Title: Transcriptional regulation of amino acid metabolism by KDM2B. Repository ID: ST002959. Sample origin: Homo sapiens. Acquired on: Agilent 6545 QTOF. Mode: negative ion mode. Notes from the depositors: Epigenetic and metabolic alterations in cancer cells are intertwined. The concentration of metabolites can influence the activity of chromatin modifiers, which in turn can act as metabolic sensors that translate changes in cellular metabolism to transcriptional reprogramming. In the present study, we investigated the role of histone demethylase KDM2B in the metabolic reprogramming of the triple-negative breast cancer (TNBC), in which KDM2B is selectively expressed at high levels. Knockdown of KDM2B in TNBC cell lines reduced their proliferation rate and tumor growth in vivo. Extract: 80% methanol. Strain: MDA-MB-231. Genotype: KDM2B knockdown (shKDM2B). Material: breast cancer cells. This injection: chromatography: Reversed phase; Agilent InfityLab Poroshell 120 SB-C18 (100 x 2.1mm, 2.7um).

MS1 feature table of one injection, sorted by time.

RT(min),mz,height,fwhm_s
1.21,367.7526,2.6e5,3
1.21,166.8595,2.6e5,7
1.21,760.4905,2.5e5,5
1.21,719.4974,2.5e5,3
1.21,496.6815,2.4e5,3
1.21,571.6065,2.4e5,5
1.21,555.6395,2.2e5,6
1.21,405.7167,2.1e5,4
1.21,854.4263,2.0e5,3
1.21,593.6054,2.0e5,5
1.21,425.7117,1.7e5,3
1.21,696.4761,1.5e5,4
1.21,629.5650,1.5e5,4
1.21,858.4186,1.5e5,3
1.21,613.5993,1.4e5,5
1.21,776.4591,1.3e5,5
1.22,399.8625,3.0e5,3
1.22,239.9246,2.7e5,4
1.22,297.8829,2.0e5,3
1.22,449.8701,2.0e5,3
1.22,552.7691,2.0e5,3
1.22,299.8802,1.9e5,4
1.22,592.6520,1.7e5,5
1.22,554.7675,1.7e5,3
1.22,378.8932,1.5e5,3
1.23,275.9943,3.2e5,5
1.23,455.9092,3.1e5,4
1.23,187.0369,3.1e5,5
1.23,335.9501,3.1e5,3
1.23,183.0349,3.0e5,3
1.23,440.8938,2.9e5,2
1.23,513.8677,2.5e5,3
1.23,341.9033,2.4e5,3
1.23,498.8530,2.2e5,3
1.23,176.0084,2.0e5,4
1.23,241.9215,1.9e5,3
1.23,189.9878,1.6e5,5
1.23,350.0313,1.4e5,4
1.23,361.8805,1.3e5,3
1.23,175.0237,1.2e5,3
1.24,405.9004,3.2e5,3
1.24,383.9193,3.1e5,4
1.24,342.8744,3.0e5,4
1.24,228.8604,3.0e5,5
1.24,230.8578,3.0e5,5
1.24,316.0127,2.7e5,3
1.24,397.9505,2.6e5,4
1.24,172.8983,2.6e5,5
1.24,294.0692,2.5e5,4
1.24,301.9249,2.5e5,3
1.24,515.9122,2.4e5,2
1.24,523.8638,2.4e5,3
1.24,628.6774,2.3e5,5
1.24,356.8247,2.3e5,3
1.24,382.9346,2.2e5,3
1.24,534.7431,2.2e5,5
1.24,596.7441,2.0e5,3
1.24,242.0796,1.9e5,5
1.24,643.8226,1.9e5,3
1.24,573.8695,1.9e5,3
1.24,442.9383,1.8e5,3
1.24,321.9184,1.6e5,4
1.24,214.0481,1.4e5,4
1.24,501.8813,1.4e5,3
1.24,626.6821,1.4e5,4
1.24,258.8732,1.3e5,5
1.24,189.0340,1.2e5,5
1.24,251.9887,1.1e5,4
1.24,420.7829,1.1e5,3
1.24,517.9087,1.1e5,3
1.24,421.7815,1.0e5,4
1.24,688.6810,9.6e4,5
1.24,345.0886,9.3e4,5
1.24,384.9793,8.9e4,3
1.24,257.8109,8.7e4,7
1.25,407.9453,3.3e5,3
1.25,536.7872,3.0e5,3
1.25,326.1093,2.9e5,3
1.25,457.9546,2.8e5,3
1.25,454.9506,2.8e5,3
1.25,465.9033,2.7e5,3
1.25,594.7450,2.7e5,3
1.25,435.9711,2.7e5,3
1.25,692.7212,2.6e5,4
1.25,354.0725,2.6e5,3
1.25,286.0600,2.6e5,3
1.25,406.7786,2.5e5,4
1.25,625.8829,2.2e5,3
1.25,497.9719,2.1e5,3
1.25,433.7940,2.1e5,5
1.25,656.7463,2.0e5,3
1.25,636.7607,2.0e5,3
1.25,466.7343,1.9e5,3
1.25,373.9710,1.8e5,3
1.25,527.9041,1.8e5,3
1.25,362.9982,1.8e5,3
1.25,221.9835,1.8e5,3
1.25,399.9951,1.7e5,3
1.25,325.9604,1.6e5,3
1.25,445.9198,1.6e5,3
1.25,365.0729,1.6e5,5
1.25,512.9088,1.6e5,3
1.25,475.9895,1.5e5,3
1.25,690.6773,1.5e5,3
1.25,585.8662,1.3e5,5
1.25,577.9121,1.2e5,3
1.25,403.7933,1.2e5,3
1.25,694.7186,1.1e5,3
1.25,318.0419,1.1e5,3
1.25,412.0313,1.0e5,4
1.25,306.9685,7.8e4,4
1.25,171.0055,7.4e4,6
1.25,190.9039,6.6e4,4
1.26,630.7222,2.9e5,3
1.26,300.0491,2.9e5,7
1.26,492.8235,2.7e5,3
1.26,416.8283,2.7e5,4
1.26,343.0910,2.6e5,5
1.26,652.8010,2.6e5,3
1.26,323.0786,2.4e5,3
1.26,476.7832,2.4e5,4
1.26,354.8271,2.3e5,3
1.26,247.0567,2.3e5,4
1.26,218.9319,2.2e5,3
1.26,478.8287,1.8e5,3
1.26,316.9098,1.8e5,3
1.26,754.7224,1.8e5,3
1.26,516.9504,1.7e5,3
1.26,816.7226,1.6e5,3
1.26,718.7447,1.5e5,3
1.26,405.0915,1.5e5,3
1.26,152.0011,1.4e5,5
1.26,374.8607,1.4e5,3
1.26,714.7051,1.4e5,3
1.26,603.9010,1.4e5,3
1.26,563.8819,1.3e5,3
1.26,647.8659,1.3e5,4
1.26,427.0738,1.2e5,4
1.26,422.8035,1.1e5,3
1.26,168.8351,1.1e5,6
1.26,598.7865,1.1e5,3
1.26,705.8251,1.0e5,3
1.26,564.6808,9.6e4,3
1.26,428.0580,9.4e4,5
1.26,282.0649,9.2e4,4
1.26,867.9736,9.1e4,9
1.26,574.9100,7.8e4,3
1.26,435.8146,7.6e4,3
1.26,119.9747,7.4e4,5
1.26,685.0066,7.1e4,6
1.26,178.9392,6.7e4,4
1.26,121.9904,6.2e4,5
1.27,197.0216,2.6e5,7
1.27,408.7759,2.4e5,3
1.27,225.0612,2.1e5,9
1.27,824.0099,1.0e5,5
1.27,602.4307,1.0e5,3
1.27,845.9942,1.0e5,5
1.27,571.4320,8.7e4,6
1.27,511.4510,8.7e4,8
1.27,180.9300,8.5e4,4
1.27,298.8660,8.4e4,5
1.27,540.4305,8.1e4,7
1.27,304.9443,7.6e4,5
1.29,347.9981,3.2e5,4
1.29,343.9560,2.9e5,4
1.29,122.9744,2.3e5,5
1.29,525.9165,2.3e5,3
1.29,212.0226,1.7e5,8
1.29,406.0754,1.5e5,4
1.29,377.0855,1.5e5,7
1.29,583.8761,1.5e5,3
1.29,233.0777,1.5e5,6
1.29,565.9343,1.3e5,3
1.29,250.0211,1.0e5,3
1.29,587.9166,9.9e4,3
1.29,645.8761,9.0e4,3
1.29,309.9768,6.6e4,3
1.29,210.9618,6.2e4,4
1.29,368.0544,5.9e4,6
1.30,463.9160,2.6e5,4
1.30,222.0071,2.6e5,3
1.30,285.9978,2.2e5,3
1.30,352.7836,2.2e5,6
1.30,521.8737,1.9e5,4
1.30,465.9144,1.7e5,3
1.30,188.0199,1.7e5,4
1.30,307.9796,1.6e5,3
1.30,366.0574,1.3e5,6
1.30,365.9382,8.1e4,4
1.30,639.7889,5.9e4,3
1.31,403.9134,2.9e5,3
1.31,461.8730,1.6e5,3
1.31,341.9125,1.5e5,2
1.31,459.8743,1.5e5,3
1.31,281.9559,1.4e5,4
1.31,350.7858,1.4e5,6
1.31,581.8279,1.3e5,7
1.31,155.8645,1.3e5,7
1.31,245.9791,1.2e5,4
1.31,704.0513,1.1e5,8
1.31,193.8148,1.0e5,5
1.31,247.9762,1.0e5,4
1.31,577.7881,9.3e4,4
1.31,539.4088,7.2e4,6
1.31,330.0502,7.0e4,4
1.31,457.8293,6.4e4,4
1.31,648.6155,6.3e4,6
1.31,701.7885,5.6e4,3
1.32,153.8674,2.1e5,5
1.32,201.8014,1.9e5,8
1.32,318.0593,1.2e5,3
1.32,522.9543,1.2e5,8
1.32,267.9633,8.9e4,6
1.32,283.0782,8.5e4,6
1.32,344.0754,8.4e4,5
1.32,458.9484,7.2e4,6
1.32,480.4511,7.0e4,8
1.32,400.6925,6.2e4,5
1.32,190.8940,5.7e4,8
1.32,462.6925,5.4e4,3
1.32,137.8907,5.0e4,3
1.32,646.6199,4.9e4,6
1.32,460.6479,4.8e4,5
1.33,192.0328,3.2e5,10
1.33,410.7426,2.6e5,6
1.33,164.8349,2.4e5,10
1.33,242.9851,1.9e5,3
1.33,468.7014,1.8e5,6
1.33,149.0443,1.7e5,8
1.33,863.9317,9.7e4,7
1.33,178.0362,9.7e4,3
1.33,510.4292,9.3e4,8
1.33,528.6563,9.0e4,6
1.33,188.8965,8.7e4,9
1.33,509.4300,7.3e4,6
1.33,588.6596,7.3e4,6
1.33,440.6803,6.8e4,6
1.33,439.7218,4.2e4,6
1.34,213.0100,2.6e5,3
1.34,234.9922,1.5e5,4
1.34,282.7782,1.1e5,7
1.34,566.3677,8.4e4,4
1.34,460.9548,7.5e4,7
1.34,418.9296,6.8e4,8
1.34,294.9484,6.0e4,3
1.34,209.0234,5.9e4,3
1.34,236.9891,5.4e4,3
1.34,287.0523,5.1e4,6
1.34,584.6193,5.1e4,5
1.34,538.8889,4.8e4,4
1.34,368.9996,4.7e4,4
1.34,226.9489,4.5e4,6
1.34,644.5752,4.5e4,4
1.34,480.9304,4.2e4,6
1.34,620.5954,3.9e4,5
1.34,115.0387,3.7e4,6
1.35,805.9757,1.9e5,10
1.35,425.0812,1.6e5,6
1.35,274.1047,1.3e5,6
1.35,205.8390,1.0e5,6
1.35,500.6357,9.9e4,6
1.35,560.5916,9.7e4,5
1.35,208.0280,9.7e4,4
1.35,114.0546,9.1e4,10
1.35,459.9711,5.1e4,3
1.35,622.5912,4.6e4,6
1.35,427.7080,4.0e4,3
1.37,444.6740,1.9e5,6
1.37,801.9328,1.8e5,5
1.37,360.9712,1.8e5,8
1.37,803.9284,1.8e5,7
1.37,502.6338,1.5e5,6
1.37,442.6773,1.4e5,6
1.37,148.0062,1.3e5,4
1.37,207.8360,1.0e5,7
1.37,537.3879,8.8e4,6
1.37,865.9300,8.5e4,7
1.37,540.8951,7.1e4,6
1.37,567.3663,6.5e4,4
1.37,508.4091,6.5e4,7
1.37,577.3570,6.5e4,3
1.37,558.5946,6.2e4,5
1.37,402.6892,5.7e4,4
1.37,586.6157,5.4e4,5
1.37,447.0628,5.4e4,4
1.37,655.0693,5.0e4,6
1.37,923.8890,4.9e4,6
1.37,717.0178,4.8e4,4
1.37,479.4293,4.6e4,4
1.37,576.5651,4.4e4,4
1.37,441.7184,4.1e4,4
1.37,919.8447,4.0e4,4
1.37,535.3668,4.0e4,3
1.37,636.3145,3.9e4,4
1.37,548.3792,3.8e4,3
1.37,567.0528,3.3e4,4
1.38,278.8297,2.6e5,6
1.38,140.9116,2.3e5,6
1.38,218.8733,2.2e5,7
1.38,280.8266,1.3e5,4
1.38,628.5584,1.1e5,4
1.38,657.0371,1.0e5,5
1.38,861.8879,8.5e4,6
1.38,338.7857,7.7e4,6
1.38,707.9966,7.5e4,4
1.38,859.8942,7.2e4,4
1.38,409.0763,6.9e4,6
1.38,407.0314,6.5e4,4
1.38,564.3467,5.8e4,3
1.38,644.9895,5.5e4,17
1.38,396.7448,5.3e4,3
1.38,201.0529,4.5e4,3
1.38,714.9954,4.2e4,4
1.38,715.9935,4.1e4,4
1.38,542.8916,4.0e4,4
1.38,467.0338,4.0e4,4
1.38,481.4509,3.8e4,6
1.39,261.0728,1.9e5,7
1.39,418.1125,1.9e5,4
1.39,405.0334,1.3e5,4
1.39,696.0453,9.9e4,5
1.39,357.1045,8.9e4,6
1.39,230.8994,7.4e4,3
1.39,470.9828,6.0e4,18
1.39,283.0549,3.5e4,3
1.40,162.9770,1.7e5,6
1.40,162.0397,1.7e5,3
1.40,578.0145,1.4e5,10
1.40,158.0132,1.4e5,4
1.40,656.0759,9.6e4,8
1.40,589.0050,8.0e4,8
1.40,130.9504,7.6e4,3
1.40,742.2188,6.6e4,5
1.40,188.0240,5.4e4,5
1.40,306.9191,4.6e4,3
1.40,308.9786,3.4e4,5
1.41,380.0038,3.1e5,3
1.41,299.0373,2.9e5,3
1.41,189.0203,2.9e5,4
1.41,580.1666,2.5e5,4
1.41,573.9511,1.8e5,4
1.41,456.0764,1.4e5,4
1.41,247.0935,1.3e5,5
1.41,564.9225,1.3e5,3
1.41,326.0653,1.2e5,3
1.41,290.0887,1.0e5,4
1.41,420.0232,9.7e4,3
1.41,219.0313,9.7e4,3
1.41,437.9623,9.0e4,3
1.41,601.0094,7.1e4,5
1.41,580.0488,6.8e4,3
1.41,616.0237,5.9e4,3
1.41,151.0602,4.2e4,3
1.41,622.8832,4.1e4,3
1.41,578.5160,3.7e4,6
1.43,918.9990,2.7e5,3
1.43,477.9850,2.5e5,3
1.43,233.0777,2.3e5,3
1.43,891.0305,1.9e5,3
1.43,955.0027,1.9e5,3
1.43,243.0273,1.8e5,3
1.43,207.0503,1.8e5,29
1.43,175.0351,1.7e5,3
1.43,403.9987,1.7e5,11
1.43,575.9513,1.6e5,3
1.43,933.0169,1.5e5,3
1.43,498.9790,1.5e5,3
1.43,386.0168,1.5e5,3
1.43,336.0509,1.4e5,3
1.43,683.5017,1.4e5,3
1.43,669.9115,1.3e5,8
1.43,458.0124,1.3e5,3
1.43,643.9595,1.2e5,3
1.43,723.4849,1.2e5,3
1.43,976.9851,1.1e5,3
1.43,517.9688,1.1e5,3
1.43,132.0291,1.1e5,4
1.43,102.0182,1.0e5,7
1.43,595.9577,1.0e5,10
1.43,476.0231,7.7e4,3
1.43,88.0025,6.9e4,16
1.43,376.0993,6.9e4,3
1.43,685.8786,6.9e4,4
1.43,465.9813,6.4e4,3
1.43,318.0943,6.3e4,3
1.43,211.0007,6.1e4,4
1.43,639.0300,6.0e4,4
1.43,633.9084,4.5e4,4
1.43,358.0217,4.4e4,3
1.43,701.1921,4.1e4,3
1.44,119.0336,2.7e5,6
1.44,647.9292,2.7e5,8
1.44,481.9775,2.5e5,11
1.44,869.0486,1.9e5,3
1.44,230.9908,1.7e5,3
1.44,501.9744,1.5e5,6
1.44,497.1026,1.2e5,3
1.44,583.9585,9.4e4,5
1.44,913.0119,9.4e4,3
